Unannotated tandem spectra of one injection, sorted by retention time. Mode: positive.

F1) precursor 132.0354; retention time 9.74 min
mz: 79.000 79.019 79.997 88.005 89.003 97.010 98.008 99.004 100.015 111.021 112.018 115.964 116.972 117.960 122.020
Abund: 14 6 10 100 60 13 9 7 7 7 4 12 4 7 20

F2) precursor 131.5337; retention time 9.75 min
mz: 56.071 79.000 79.018 80.993 88.005 90.056 91.009 97.010 99.004 100.014 104.009 106.058 111.020 115.965 116.972 122.020
Abund: 3 18 5 3 100 2 3 18 3 5 3 3 6 13 3 12

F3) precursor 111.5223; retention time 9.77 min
mz: 56.965 60.045 79.000 79.018 79.997 80.000 88.005 89.003 97.010 98.008
Abund: 7 4 29 6 20 3 100 82 14 8

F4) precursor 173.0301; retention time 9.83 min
mz: 80.993 89.940 99.004 104.009 122.020 130.966 132.004 145.035 145.101 148.977 150.014 173.030
Abund: 2 2 5 6 37 2 34 2 4 4 100 7

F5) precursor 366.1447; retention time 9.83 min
mz: 215.971 233.982 321.232 323.090 324.098 366.145
Abund: 2 3 2 20 100 76

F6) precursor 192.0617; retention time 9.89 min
mz: 68.983 82.014 86.993 96.996 100.025 105.004 110.009 118.984 123.965 128.020 146.030 146.981 150.022 151.035 168.940 169.035
Abund: 4 7 4 3 8 2 29 3 7 100 12 3 3 11 2 5

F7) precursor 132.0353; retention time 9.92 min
mz: 57.086 69.994 77.887 79.000 79.019 79.997 88.005 89.003 97.010 98.008 99.004 100.015 111.021 112.018 115.964 116.972 117.960 122.020 124.887
Abund: 2 2 2 9 7 10 100 54 15 12 8 5 8 6 12 3 6 19 2

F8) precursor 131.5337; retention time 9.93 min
mz: 74.878 79.000 79.019 88.005 97.010 99.004 100.014 104.009 111.021 115.964 116.972 122.019
Abund: 2 21 5 100 11 4 3 2 5 12 4 8

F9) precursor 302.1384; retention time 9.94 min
mz: 62.039 105.063 206.887 219.898 224.898 237.908 255.882 259.084 272.092 278.873 287.115 302.139
Abund: 3 3 9 6 7 11 6 7 14 7 32 100

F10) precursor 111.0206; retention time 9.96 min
mz: 56.965 79.000 79.018 88.005 97.010
Abund: 3 26 4 100 10

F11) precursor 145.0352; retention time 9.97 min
mz: 60.987 62.930 103.956 104.009 121.966 122.020 145.035
Abund: 2 6 6 6 45 100 6

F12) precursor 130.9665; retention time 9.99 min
mz: 60.045 71.930 79.000 79.018 85.007 88.005 89.940 97.010 111.021 115.964 116.972 126.972 130.966
Abund: 2 3 15 7 4 100 4 17 8 11 3 3 3

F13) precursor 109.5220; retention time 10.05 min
mz: 72.938 74.998 77.002 77.999 86.007 87.005 89.009 98.014
Abund: 3 3 3 72 3 100 4 3

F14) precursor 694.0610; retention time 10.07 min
mz: 85.029 119.049 147.044 219.065 249.076 340.976 341.982 357.976 358.256 358.985 359.992 367.998 371.956 372.964 375.988 376.995 380.991 385.972 399.988 410.009 411.989 426.004 434.008 435.987 438.003 441.998 452.019 453.998 460.024 465.998 484.009 487.010 502.020 504.014 545.042 627.703
Abund: 14 10 100 7 33 7 11 13 5 60 11 7 35 9 69 8 6 8 37 7 26 24 13 6 7 10 10 12 29 6 23 15 51 49 6 5

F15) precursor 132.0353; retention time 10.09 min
mz: 79.000 79.018 79.997 88.005 89.003 91.009 97.010 98.008 99.004 100.014 106.970 111.021 112.018 115.964 116.972 117.960 122.020
Abund: 13 8 11 100 87 4 20 12 4 12 3 7 7 12 3 9 22

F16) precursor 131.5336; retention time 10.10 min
mz: 70.993 79.000 79.019 88.005 97.010 111.020 115.965 116.972 122.019
Abund: 2 21 6 100 14 6 15 3 8

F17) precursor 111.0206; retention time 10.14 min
mz: 60.045 77.999 79.000 88.005 97.010
Abund: 3 3 32 100 12

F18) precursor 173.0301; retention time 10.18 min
mz: 80.993 88.014 89.940 99.004 104.009 122.020 128.951 130.967 132.004 148.977 149.978 150.014 173.030
Abund: 3 2 2 5 8 39 3 3 38 5 2 100 8

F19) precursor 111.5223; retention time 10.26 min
mz: 56.966 79.000 79.018 79.997 80.035 88.005 89.003 97.010 98.008
Abund: 3 18 5 11 3 100 63 15 8

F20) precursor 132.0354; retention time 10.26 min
mz: 79.000 79.019 79.997 88.005 89.003 97.010 98.008 99.004 100.015 111.021 112.018 115.964 116.972 117.960 122.019
Abund: 16 5 9 100 65 14 9 5 6 6 4 9 4 6 14

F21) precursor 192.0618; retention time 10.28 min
mz: 68.983 72.045 82.014 86.993 96.996 100.025 110.009 118.035 118.984 123.965 128.020 141.959 146.030 148.977 151.025 151.035 169.035
Abund: 4 2 8 4 4 7 33 2 2 8 100 2 12 2 2 12 4

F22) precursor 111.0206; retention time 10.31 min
mz: 56.966 60.045 79.000 88.005 97.010
Abund: 2 2 32 100 6

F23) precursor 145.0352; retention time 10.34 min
mz: 62.930 75.027 93.037 103.956 104.009 121.966 122.020 145.035
Abund: 7 2 3 9 8 69 100 9

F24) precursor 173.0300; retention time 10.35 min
mz: 80.993 89.940 99.004 104.009 122.020 128.951 130.967 131.967 132.004 145.035 145.101 148.977 149.979 150.014 173.030
Abund: 2 2 5 8 35 3 4 2 34 2 3 4 3 100 8

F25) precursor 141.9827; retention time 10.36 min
mz: 59.931 100.957 118.968 129.172 141.983
Abund: 9 12 100 6 12

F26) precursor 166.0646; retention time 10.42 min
mz: 81.070 84.012 87.935 102.022 120.033 124.957 125.038 142.967 161.059 163.167
Abund: 6 43 4 100 24 5 10 60 4 5

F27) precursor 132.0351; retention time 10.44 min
mz: 56.965 79.000 79.018 79.997 88.005 89.003 91.009 97.010 98.008 99.004 100.014 111.021 112.018 115.964 116.972 117.960 122.020
Abund: 2 14 4 9 100 74 3 12 16 4 2 7 7 12 6 8 12

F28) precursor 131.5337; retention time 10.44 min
mz: 79.000 79.018 88.005 91.009 97.010 100.014 111.020 115.964 116.972 122.019
Abund: 20 7 100 2 11 2 4 13 3 4

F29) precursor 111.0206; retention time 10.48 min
mz: 56.966 60.045 79.000 79.019 88.005 97.010
Abund: 2 2 24 7 100 8

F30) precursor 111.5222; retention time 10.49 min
mz: 56.966 79.000 79.018 79.997 80.035 88.005 89.003 97.010 98.008 100.014
Abund: 4 19 4 12 2 100 69 12 8 2

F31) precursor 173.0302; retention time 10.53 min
mz: 80.993 89.940 99.004 104.009 122.020 128.951 130.967 132.004 145.035 148.977 149.978 150.014 173.030
Abund: 3 2 5 8 34 2 4 36 3 5 3 100 8

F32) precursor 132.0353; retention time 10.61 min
mz: 79.000 79.018 79.997 88.005 89.003 97.010 98.008 99.004 100.014 111.021 112.019 115.964 116.972 117.960 122.019
Abund: 11 6 8 100 69 19 11 5 7 10 4 10 4 8 12

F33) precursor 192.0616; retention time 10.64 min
mz: 68.983 72.045 82.014 86.993 96.995 100.025 110.009 118.984 123.965 128.020 146.030 150.022 151.035 169.034
Abund: 4 2 7 3 3 6 28 3 6 100 12 2 11 5

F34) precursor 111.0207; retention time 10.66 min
mz: 60.045 79.000 88.005 97.010
Abund: 2 30 100 12

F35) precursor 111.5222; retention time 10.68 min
mz: 56.965 79.000 79.018 79.997 80.035 88.005 89.003 97.010 98.008
Abund: 3 21 4 17 2 100 71 16 10

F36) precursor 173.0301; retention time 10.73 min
mz: 89.940 99.004 104.009 122.020 128.951 130.967 132.004 145.035 148.977 149.980 150.014 173.030
Abund: 2 5 6 35 2 5 35 3 4 3 100 8

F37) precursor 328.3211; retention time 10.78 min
mz: 61.990 65.912 217.845 222.281 235.870 235.896 238.087 245.895 263.905 281.916 286.921
Abund: 7 6 8 6 6 12 6 10 100 23 33

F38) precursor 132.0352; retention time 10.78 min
mz: 79.000 79.019 79.997 88.005 89.003 97.010 98.008 99.004 100.014 111.021 112.018 115.964 117.960 122.020
Abund: 11 4 9 100 59 17 9 2 5 8 5 10 5 8

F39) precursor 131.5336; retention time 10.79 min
mz: 57.035 69.994 79.000 79.018 88.005 91.009 97.010 111.021 115.964 122.020 123.880
Abund: 2 3 24 7 100 2 14 3 15 4 2

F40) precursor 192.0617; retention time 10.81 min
mz: 68.983 82.014 86.993 96.996 100.025 110.009 113.964 118.984 123.965 127.990 128.020 146.030 151.035 168.940 169.035
Abund: 4 7 4 3 8 29 3 2 6 2 100 10 9 3 3

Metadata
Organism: Gossypium
Instrument: Q Exactive
Preparation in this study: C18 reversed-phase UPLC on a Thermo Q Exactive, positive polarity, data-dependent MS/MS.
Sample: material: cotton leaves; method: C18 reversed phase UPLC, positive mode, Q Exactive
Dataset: Massive Cotton pos gutcontent faeces
Accession: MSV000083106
